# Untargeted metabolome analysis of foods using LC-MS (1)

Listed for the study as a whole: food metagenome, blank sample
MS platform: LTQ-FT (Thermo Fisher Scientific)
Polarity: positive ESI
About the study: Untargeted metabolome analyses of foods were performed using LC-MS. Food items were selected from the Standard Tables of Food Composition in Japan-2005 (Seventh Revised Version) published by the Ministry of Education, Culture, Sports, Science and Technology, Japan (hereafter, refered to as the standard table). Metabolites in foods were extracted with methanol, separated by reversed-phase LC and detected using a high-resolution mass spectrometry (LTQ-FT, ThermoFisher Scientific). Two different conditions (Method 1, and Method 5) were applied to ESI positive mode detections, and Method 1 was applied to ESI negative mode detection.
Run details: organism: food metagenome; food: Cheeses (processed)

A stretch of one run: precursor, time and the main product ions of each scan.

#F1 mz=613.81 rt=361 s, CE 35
342.3423:30 501.4794:45 541.4453:20 572.7806:100 578.7512:28

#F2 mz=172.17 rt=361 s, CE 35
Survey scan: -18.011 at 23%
84.9416:3 101.0762:3 111.9457:4 130.8419:100 149.0245:15 153.9694:25 155.0433:5

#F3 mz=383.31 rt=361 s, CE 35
183.1892:15 239.2528:62 295.9215:38 324.9251:21 364.9298:100

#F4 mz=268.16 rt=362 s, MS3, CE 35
212.1197:100 252.1537:5

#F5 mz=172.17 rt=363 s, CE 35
112.9538:8 113.8421:3 116.1253:2 125.9386:27 130.9915:100 135.9920:3 144.1441:6 152.0203:9 154.1103:30

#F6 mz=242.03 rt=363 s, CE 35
85.0682:3 183.1729:3 200.8175:100 205.2290:5 213.9735:10 224.1659:11 225.0865:14

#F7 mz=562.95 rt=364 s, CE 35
198.1196:68 213.2059:55 269.2557:100

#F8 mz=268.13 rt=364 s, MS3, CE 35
212.0714:100 252.1909:7

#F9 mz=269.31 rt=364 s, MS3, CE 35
99.9816:3 212.0415:46 213.0663:100 253.2756:12

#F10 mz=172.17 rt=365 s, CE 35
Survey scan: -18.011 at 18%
69.8918:3 89.9931:4 126.0597:16 130.8855:100 144.0447:14 148.9025:3 154.1658:61 155.1253:13

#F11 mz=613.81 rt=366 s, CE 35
359.3416:20 423.3510:30 550.8633:14 571.1491:100 572.8300:26 583.5709:14

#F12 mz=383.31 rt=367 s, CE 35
150.9252:23 221.0094:28 238.9305:100 269.2570:14 277.2739:30 324.3138:15 325.9409:13 337.3262:15 338.7175:14 342.0784:42 361.4176:38 363.1030:22 367.7018:40 374.8579:25

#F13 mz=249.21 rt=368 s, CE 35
100.9119:4 114.8803:36 116.9575:13 133.0438:4 172.9549:100 174.9345:8 192.9187:2 202.9943:7 207.8397:2 220.8858:3 231.0008:10

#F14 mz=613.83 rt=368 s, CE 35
265.8430:88 321.3217:23 355.1298:62 454.8391:23 480.7807:54 486.8321:44 548.4330:100 568.0811:35 572.3916:25 596.7421:26

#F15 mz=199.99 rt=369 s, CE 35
83.8779:2 98.0214:4 99.9794:2 121.0813:4 123.0914:3 125.9198:2 135.9765:2 154.1505:6 158.9232:100 171.0954:2 177.0616:4 181.9679:32 183.1253:5

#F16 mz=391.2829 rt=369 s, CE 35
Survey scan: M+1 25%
149.0338:56 166.8065:37 261.8223:24 279.2866:50 279.9998:100 281.1285:10 288.8095:21 317.9557:25 336.8087:16 350.9693:18

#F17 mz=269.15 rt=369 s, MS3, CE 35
212.1145:34 213.1398:100 253.2263:13

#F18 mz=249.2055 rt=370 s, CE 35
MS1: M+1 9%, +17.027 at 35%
100.8591:3 136.1044:2 159.0321:2 172.8855:100 174.8698:12 203.0756:7 220.2178:3

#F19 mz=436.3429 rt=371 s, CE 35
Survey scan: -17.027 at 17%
259.7104:2 279.1235:4 391.0332:100 391.6853:2 417.9291:3

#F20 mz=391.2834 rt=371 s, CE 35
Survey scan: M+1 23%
150.0156:33 261.7793:38 279.1590:30 279.8648:100 350.4173:28

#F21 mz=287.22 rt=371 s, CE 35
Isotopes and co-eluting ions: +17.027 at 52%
109.9283:17 199.1023:13 201.0751:16 203.1016:16 213.1805:18 223.1476:24 224.8287:31 227.1488:13 229.1524:27 242.9961:36 245.9011:23 258.8528:17 266.9640:28 269.0553:100

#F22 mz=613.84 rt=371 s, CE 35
316.8889:12 387.6592:33 487.7552:9 552.1722:45 556.3168:100 572.0789:15 573.2686:19 577.0561:63 578.6365:32 589.7568:14

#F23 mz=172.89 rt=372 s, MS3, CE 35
114.3555:69 115.0116:100 116.9601:78

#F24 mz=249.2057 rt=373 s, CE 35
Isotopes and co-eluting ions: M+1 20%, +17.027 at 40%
98.9480:2 100.8594:6 116.9475:4 132.9680:4 158.8942:6 172.9677:100 174.8054:7 176.9535:2 193.1518:5 203.0438:4 204.8312:2 207.8973:3 221.0210:5 231.1837:7

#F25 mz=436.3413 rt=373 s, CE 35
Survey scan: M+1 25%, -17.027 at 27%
261.0735:6 364.7443:6 391.0746:100 417.9619:5

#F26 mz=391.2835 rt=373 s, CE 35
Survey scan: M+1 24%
149.0212:100 150.0233:27 153.8738:3 166.8349:24 168.0128:27 169.0591:12 260.1337:17 260.8417:4 261.7398:29 278.9070:29 279.8507:49 294.0021:3 329.9480:5 347.1835:5

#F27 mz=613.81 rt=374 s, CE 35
281.3524:21 514.9810:85 525.9089:28 535.0030:56 591.3547:56 592.8326:100

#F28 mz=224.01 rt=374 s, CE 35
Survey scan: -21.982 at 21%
149.9871:3 177.2161:3 177.9485:11 179.1991:2 182.9977:100 206.9526:91

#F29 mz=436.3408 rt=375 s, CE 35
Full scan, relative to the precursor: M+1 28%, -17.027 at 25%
279.0206:2 391.0993:100 395.0536:2 414.4169:2

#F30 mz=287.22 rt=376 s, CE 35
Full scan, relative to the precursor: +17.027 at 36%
171.1067:16 199.0129:24 215.1003:15 217.1832:19 223.0734:39 225.1827:100 229.2154:31 241.2009:35 243.0867:26 245.9960:51 250.9153:21 259.1445:27 269.2485:36 270.0508:20

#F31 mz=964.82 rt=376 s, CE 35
429.7960:29 634.9332:38 687.5157:100 867.5830:39 948.8467:14

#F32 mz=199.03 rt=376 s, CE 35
67.0192:17 78.9630:21 85.0325:7 107.0419:20 111.0618:21 114.1470:8 120.9302:5 125.0176:11 134.9439:12 138.9455:12 143.1633:6 153.0720:24 157.9825:100 180.9991:71

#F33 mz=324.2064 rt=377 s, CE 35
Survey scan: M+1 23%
213.0569:4 268.1462:15 269.2300:100 283.6923:2

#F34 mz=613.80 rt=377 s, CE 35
378.1293:10 403.1302:12 409.3459:48 435.3236:22 467.7052:16 523.1109:49 525.2863:18 532.8900:15 542.0506:30 551.3978:16 577.3283:84 581.4621:100 607.3882:20

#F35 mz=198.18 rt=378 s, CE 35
68.9870:23 81.0568:17 82.9087:70 95.0080:31 96.9698:100 107.0060:38 110.9116:30 121.0017:36 135.0014:28 153.0824:17 155.9179:20 156.9891:34 163.0833:24 181.1767:41

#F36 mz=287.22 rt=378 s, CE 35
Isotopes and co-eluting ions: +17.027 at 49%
111.0335:34 124.9818:88 159.9916:30 198.2000:100 199.0743:97 207.0302:51 222.9862:57 267.9801:61 269.2545:48

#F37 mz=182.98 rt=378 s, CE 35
141.8596:100 159.6171:3 164.7973:2

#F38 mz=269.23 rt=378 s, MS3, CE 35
157.3821:2 212.1072:27 213.0260:100 253.3299:6

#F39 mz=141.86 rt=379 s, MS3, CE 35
97.8634:100

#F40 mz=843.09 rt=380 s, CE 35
355.3351:18 456.9120:39 537.4514:75 813.6392:100 828.0978:73

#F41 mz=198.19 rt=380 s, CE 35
78.9349:13 81.1045:44 93.0043:28 94.9835:27 97.0491:61 100.1146:25 106.9812:31 109.0222:13 110.9288:34 124.9564:17 127.9549:33 156.9824:47 170.1036:24 180.0647:100

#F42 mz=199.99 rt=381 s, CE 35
115.9368:3 152.1026:5 158.9246:100 182.0640:33 183.1270:5

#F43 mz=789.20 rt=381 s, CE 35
251.0247:10 491.5147:26 657.6367:17 719.7502:11 734.9903:30 743.1572:40 749.7053:100 750.5513:11 752.8914:48 771.0241:47 772.6934:68

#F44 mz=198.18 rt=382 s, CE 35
68.9859:29 82.9639:83 93.0596:63 95.0881:37 97.0184:100 100.0371:33 110.9545:39 120.9988:37 124.8822:21 136.9816:19 169.1689:29 170.1605:21 178.1953:29 180.1919:77

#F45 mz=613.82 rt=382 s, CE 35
339.2170:51 448.9634:22 483.5512:100 488.8320:57 551.9886:27 554.0055:58 582.8281:36 596.4894:64

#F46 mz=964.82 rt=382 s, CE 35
368.3646:14 851.4822:72 876.5804:13 918.9862:10 920.4203:51 930.0569:9 932.1774:100

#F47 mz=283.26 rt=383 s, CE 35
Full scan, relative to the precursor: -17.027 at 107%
127.1611:6 167.1900:5 177.0782:6 195.0550:8 209.1825:4 212.8961:5 236.2259:9 241.0753:9 242.0150:24 247.2409:57 253.2173:5 259.8943:6 265.1903:100 266.9559:7

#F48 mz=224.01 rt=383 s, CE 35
116.9422:2 178.0411:7 180.1062:4 182.8550:100 193.1326:5 196.1820:9 200.8633:5 205.2352:3 207.1732:32 208.0518:6

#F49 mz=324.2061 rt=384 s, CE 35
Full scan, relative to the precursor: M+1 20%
212.1314:3 268.2133:100

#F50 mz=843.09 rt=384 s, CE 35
787.1356:100

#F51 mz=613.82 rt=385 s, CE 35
269.1843:52 376.8737:24 416.0086:71 450.2018:23 577.6773:41 585.3497:66 595.4681:22 596.5987:100

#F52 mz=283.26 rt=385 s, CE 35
96.9620:15 107.0588:4 108.9554:5 167.1474:5 177.0047:4 198.9767:6 202.8086:5 209.0645:3 212.0732:4 212.9733:5 225.0711:4 229.0444:6 242.0241:7 265.2909:100

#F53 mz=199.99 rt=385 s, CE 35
83.9856:3 92.9009:3 136.1225:2 152.1098:2 155.9625:3 156.9625:2 158.9903:100 182.0459:12

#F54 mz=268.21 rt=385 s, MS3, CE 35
212.0715:100 252.1819:6

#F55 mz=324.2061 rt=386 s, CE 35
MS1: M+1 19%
212.1340:2 268.2090:100

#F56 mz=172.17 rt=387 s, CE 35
111.9461:3 112.9044:8 125.9477:15 130.9317:100 148.8125:3 152.1960:3 154.0326:15 155.0783:6

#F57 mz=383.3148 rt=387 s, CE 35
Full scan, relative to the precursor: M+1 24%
149.1737:10 151.0648:18 211.1412:74 220.8837:14 239.2269:100 275.8964:12 278.3289:78 294.9609:18 302.1839:51 311.0141:49 337.0002:29 341.6798:61 347.4071:23 364.6508:21

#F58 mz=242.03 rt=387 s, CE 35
167.0362:4 181.7870:8 196.0951:6 199.0590:3 201.0327:100 210.1600:4 212.1843:6 213.9169:4 224.2460:9

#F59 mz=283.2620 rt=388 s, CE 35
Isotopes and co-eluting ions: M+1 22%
137.1259:4 149.0152:5 165.0417:3 171.0222:9 185.0861:5 191.1432:7 209.0836:7 213.1974:8 236.8168:4 241.9101:29 247.1886:22 254.9507:10 265.2781:100 266.8204:4

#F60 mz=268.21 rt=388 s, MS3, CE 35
212.0511:100 252.2042:7

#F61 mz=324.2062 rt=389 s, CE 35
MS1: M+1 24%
268.1653:100

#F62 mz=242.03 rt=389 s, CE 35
187.8359:2 200.8621:100 206.1486:5 214.2197:2 219.2202:3 225.0798:10

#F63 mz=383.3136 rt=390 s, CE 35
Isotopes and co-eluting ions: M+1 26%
110.9657:27 123.0275:42 210.8925:16 239.1352:100 243.0970:21 255.9938:48 296.2795:17 317.3151:51 337.3452:14 341.9978:20 345.7220:18 359.7891:47 364.9915:28 365.9626:29

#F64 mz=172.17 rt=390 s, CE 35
86.0186:8 109.1489:8 112.8763:3 126.1645:8 130.8426:100 143.8883:13 153.0494:10 154.0506:13 155.1775:2

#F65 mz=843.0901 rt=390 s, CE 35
807.4356:100

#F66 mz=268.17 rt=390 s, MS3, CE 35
212.1449:100 252.2225:9

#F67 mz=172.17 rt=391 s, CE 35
109.9882:3 126.1380:18 130.8464:100 153.9823:12 154.9900:6

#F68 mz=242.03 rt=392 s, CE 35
200.8569:100 205.2494:7 214.2550:4 224.1971:12 225.2513:5 230.1539:3

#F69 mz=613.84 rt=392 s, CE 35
577.5523:29 596.3943:100

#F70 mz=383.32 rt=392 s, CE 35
123.1085:39 125.1126:10 136.9823:12 183.1456:40 206.0552:15 210.9343:12 267.3311:26 271.2392:12 285.1398:17 337.3616:56 338.2905:33 355.0541:100 364.8548:64 365.6952:39

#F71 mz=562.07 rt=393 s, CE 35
261.0482:12 431.1497:47 512.8232:100 513.7926:11 515.9038:9 520.8707:26 526.0244:14 526.7060:22 532.8730:18 534.4692:41 539.1025:22 541.2858:18 542.8834:9 543.7745:12

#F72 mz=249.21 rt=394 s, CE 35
116.8851:11 158.8788:5 173.0137:100 174.8227:14 202.9877:4 207.1050:3 220.7893:3 231.0943:5

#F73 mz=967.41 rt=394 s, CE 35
274.3058:29 893.0567:15 905.5975:48 918.9018:46 931.4354:34 949.9134:53 954.9385:100

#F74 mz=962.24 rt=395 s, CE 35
837.3506:48 907.2831:23 924.7480:25 926.8595:100 932.8256:54 934.6504:61 943.7129:96

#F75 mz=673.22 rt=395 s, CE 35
554.8424:55 556.7347:100 636.7116:59 642.9380:67 646.3227:64

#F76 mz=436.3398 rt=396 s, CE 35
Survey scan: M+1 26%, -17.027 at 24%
222.9061:5 321.4586:6 391.2279:100 419.1602:18

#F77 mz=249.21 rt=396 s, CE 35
101.0734:2 114.9196:32 122.9982:2 158.9072:6 173.0164:100 175.0428:7 193.1536:5 203.2194:7 230.9263:8

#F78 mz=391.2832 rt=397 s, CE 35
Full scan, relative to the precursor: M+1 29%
148.8470:39 149.9921:33 166.9579:100 167.9951:19 184.8818:8 278.9938:37 279.9636:55 311.7130:20 351.9612:8 363.2422:22 374.9553:10 377.0533:27

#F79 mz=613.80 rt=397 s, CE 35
327.0888:18 382.2289:42 434.9190:25 481.3553:79 488.0434:97 522.8116:41 541.8924:23 569.6188:100

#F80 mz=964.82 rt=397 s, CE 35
946.4481:100 947.6307:77 949.0906:72

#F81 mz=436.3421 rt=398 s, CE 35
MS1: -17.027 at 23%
260.1930:2 390.3712:6 391.1144:100

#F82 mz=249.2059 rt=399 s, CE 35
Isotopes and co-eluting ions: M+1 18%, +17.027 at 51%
114.8603:28 135.1275:2 172.8830:100 174.8549:7 192.9885:5 202.9969:5 230.8878:9

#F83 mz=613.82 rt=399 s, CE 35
480.5403:79 556.9298:88 583.1935:46 596.1788:100

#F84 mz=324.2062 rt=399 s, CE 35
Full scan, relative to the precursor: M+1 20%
213.1802:4 268.1324:21 269.1841:100 307.0844:2

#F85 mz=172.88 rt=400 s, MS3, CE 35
58.9693:11 114.9954:77 116.7528:100

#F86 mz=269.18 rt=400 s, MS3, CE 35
212.0645:22 213.0365:100

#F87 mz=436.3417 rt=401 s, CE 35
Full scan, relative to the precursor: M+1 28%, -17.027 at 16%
239.7460:3 391.0995:100 395.4819:5

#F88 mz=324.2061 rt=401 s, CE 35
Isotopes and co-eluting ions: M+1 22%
268.2094:29 269.2449:100

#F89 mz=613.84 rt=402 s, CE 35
313.1332:17 389.7509:14 605.5580:100

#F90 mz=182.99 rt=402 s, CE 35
141.8535:100

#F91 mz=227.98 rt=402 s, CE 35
143.0934:3 182.1019:7 186.9119:100 200.2252:2 210.1067:13 211.1263:6 213.8451:3
